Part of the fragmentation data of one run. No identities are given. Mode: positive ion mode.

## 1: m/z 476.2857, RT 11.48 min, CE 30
m/z	intensità [%]
107.1223	100
53.9102	88
242.1577	86
266.1874	82
289.1816	81
299.2915	79

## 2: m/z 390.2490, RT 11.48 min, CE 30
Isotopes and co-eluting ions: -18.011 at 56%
m/z	intensità [%]
149.0228	100
167.0333	20
88.1120	19
142.0304	14
251.7398	13
127.0746	12
165.1054	11

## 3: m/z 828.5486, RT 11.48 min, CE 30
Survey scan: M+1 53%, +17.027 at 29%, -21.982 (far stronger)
m/z	intensità [%]
184.0735	100
828.5582	79
468.3147	32
531.7654	27
690.6758	26

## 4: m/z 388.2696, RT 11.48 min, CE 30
m/z	intensità [%]
88.1120	100
68.5730	38
51.2239	38
293.8484	37
94.1587	34
103.1446	31
141.5779	30

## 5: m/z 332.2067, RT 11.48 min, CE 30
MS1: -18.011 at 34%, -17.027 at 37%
m/z	intensità [%]
67.2220	100
80.7917	97
198.9411	89
233.0068	88
71.0173	88

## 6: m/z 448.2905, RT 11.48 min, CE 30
m/z	intensità [%]
88.1119	100
297.4633	91
122.1831	77
206.6383	74
61.9652	73

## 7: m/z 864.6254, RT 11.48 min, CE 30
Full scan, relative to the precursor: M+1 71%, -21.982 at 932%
m/z	intensità [%]
637.5190	100
353.3035	42
184.0735	29
170.0576	28
109.1013	8
166.1879	8
623.5007	7

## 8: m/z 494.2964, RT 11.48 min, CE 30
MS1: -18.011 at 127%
m/z	intensità [%]
88.6651	100
234.9321	95
80.8408	89
304.2313	89
374.3629	88

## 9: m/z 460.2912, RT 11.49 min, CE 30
m/z	intensità [%]
159.0659	100
421.3057	73
298.8431	70
102.8831	68
182.8201	68
292.1983	62

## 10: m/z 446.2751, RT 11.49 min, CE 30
m/z	intensità [%]
88.1117	100
439.2798	72
375.1470	68
121.8550	64

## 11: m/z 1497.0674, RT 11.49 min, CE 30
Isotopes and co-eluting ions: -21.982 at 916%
m/z	intensità [%]
184.0728	100
623.5001	46
807.5737	31
624.5017	27
806.5750	23
747.5048	20
565.0063	16
427.9101	16
768.5576	15
448.8614	14
192.8690	14
848.4407	14
528.9124	13

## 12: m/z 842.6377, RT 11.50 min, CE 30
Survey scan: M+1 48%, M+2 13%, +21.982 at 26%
m/z	intensità [%]
184.0731	100
784.5886	7
659.4986	2
185.0780	1
146.9825	1

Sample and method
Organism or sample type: Caenorhabditis elegans
MS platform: Thermo Orbitrap ID-X Tribrid
Study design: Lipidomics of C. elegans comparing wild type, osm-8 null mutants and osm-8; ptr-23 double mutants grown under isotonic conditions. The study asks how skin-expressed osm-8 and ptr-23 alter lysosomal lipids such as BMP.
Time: day 1 adult
Genotype: wild type
Medium: NGM plates with OP50, 51 mM NaCl
Method: positive mode lipidomics, C18
Material: whole worms (day 1 adults)
Title: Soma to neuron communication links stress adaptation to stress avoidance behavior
